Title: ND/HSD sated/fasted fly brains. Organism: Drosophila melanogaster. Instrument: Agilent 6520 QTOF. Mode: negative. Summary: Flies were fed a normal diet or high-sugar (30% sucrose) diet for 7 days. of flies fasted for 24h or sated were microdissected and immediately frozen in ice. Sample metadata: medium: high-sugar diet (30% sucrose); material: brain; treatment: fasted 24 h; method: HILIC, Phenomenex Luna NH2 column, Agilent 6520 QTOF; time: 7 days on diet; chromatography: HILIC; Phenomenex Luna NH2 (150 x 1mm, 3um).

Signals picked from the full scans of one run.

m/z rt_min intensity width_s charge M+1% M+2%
259.920 18.37 6.8e2 26 - - -
270.889 18.39 1.1e3 14 - - -
137.937 18.39 6.5e2 28 - - -
321.088 18.42 1.5e3 24 - - -
289.910 18.49 8.0e2 16 - - -
150.937 18.49 7.5e2 21 - - -
352.857 18.52 2.0e3 22 - - -
365.892 18.54 7.1e2 16 - - -
287.912 18.56 1.6e3 44 - - -
397.868 18.56 1.4e3 10 - - -
192.904 18.56 7.6e2 18 - - -
209.933 18.56 6.7e2 22 - - -
227.203 18.57 6.6e2 24 - - -
440.874 18.59 1.0e3 26 - - -
209.936 18.59 6.9e2 15 - - -
270.884 18.61 8.5e2 17 - - -
371.868 18.62 8.1e2 25 - - -
196.903 18.64 1.3e3 9 - - -
294.888 18.64 1.2e3 8 - - -
138.938 18.66 7.1e2 16 - - -
338.068 18.67 7.8e2 20 - - -
594.774 18.67 7.5e2 17 - - -
573.288 18.67 6.5e2 5 - - -
412.824 18.69 1.9e3 23 - - -
535.808 18.69 1.3e3 9 1 55 -
578.818 18.69 1.1e3 19 1 56 -
203.069 18.69 1.1e3 4 - - -
500.238 18.69 6.6e2 4 - - -
456.832 18.71 1.6e3 21 - - -
414.875 18.71 1.6e3 31 - - -
395.868 18.71 1.5e3 15 - - -
473.846 18.71 1.3e3 12 - - -
552.814 18.71 9.9e2 7 - - -
430.837 18.71 9.1e2 8 - - -
335.902 18.72 1.8e3 39 - - -
376.137 18.72 1.6e3 6 - - -
164.012 18.72 1.3e3 10 - - -
366.987 18.72 1.0e3 10 - - -
518.849 18.72 9.7e2 25 - - -
239.033 18.72 9.0e2 5 - - -
257.924 18.72 8.6e2 22 - - -
500.835 18.72 7.2e2 14 - - -
333.022 18.72 7.2e2 7 - - -
461.193 18.72 7.0e2 5 - - -
924.397 18.72 6.5e2 5 - - -
638.784 18.72 6.4e2 7 - - -
313.052 18.74 9.7e2 9 - - -
173.957 18.76 2.0e3 13 - - -
503.961 18.76 1.4e3 10 - - -
194.938 18.77 1.5e3 36 - - -
128.035 18.77 1.2e3 11 - - -
144.067 18.77 1.0e3 4 - - -
305.080 18.81 7.0e2 7 - - -
58.030 18.82 9.3e2 10 - - -
504.076 18.82 9.1e2 6 - - -
369.986 18.84 1.2e3 10 - - -
112.040 18.86 1.9e3 11 - - -
387.043 18.87 2.0e3 7 - - -
132.032 18.87 2.0e3 12 - - -
71.014 18.87 1.8e3 10 - - -
177.044 18.87 9.0e2 6 - - -
59.015 18.89 1.5e3 10 - - -
425.988 18.91 7.5e2 11 - - -
116.963 18.92 1.2e3 23 - - -
880.026 19.02 9.9e2 27 - - -
338.913 19.02 9.2e2 6 - - -
466.958 19.02 6.4e2 8 - - -
329.046 19.04 1.5e3 7 - - -
139.014 19.04 1.2e3 5 - - -
421.086 19.04 9.4e2 7 - - -
71.029 19.06 1.2e3 7 - - -
270.899 19.06 9.0e2 5 - - -
152.063 19.06 7.2e2 5 - - -
207.086 19.07 1.7e3 8 - - -
198.970 19.07 9.9e2 7 - - -
192.921 19.07 9.3e2 4 - - -
174.973 19.09 1.9e3 5 - - -
705.998 19.09 1.6e3 19 - - -
132.951 19.09 1.0e3 7 - - -
74.038 19.11 1.3e3 8 - - -
370.886 19.11 8.6e2 6 - - -
392.956 19.11 8.5e2 12 - - -
112.952 19.11 6.8e2 7 - - -
388.985 19.11 6.8e2 11 - - -
317.999 19.12 1.1e3 8 - - -
396.969 19.12 9.1e2 11 - - -
272.900 19.12 8.5e2 5 - - -
427.996 19.12 6.7e2 8 - - -
480.978 19.14 1.2e3 9 - - -
344.029 19.14 8.0e2 11 - - -
488.962 19.14 6.8e2 7 - - -
150.952 19.14 6.3e2 8 - - -
234.936 19.16 1.2e3 11 - - -
525.080 19.16 1.2e3 8 - - -
384.978 19.16 1.1e3 6 - - -
516.995 19.16 1.1e3 12 - - -
524.982 19.16 9.9e2 8 - - -
558.949 19.16 9.3e2 9 - - -
506.969 19.16 8.9e2 8 - - -
260.928 19.16 7.3e2 11 - - -
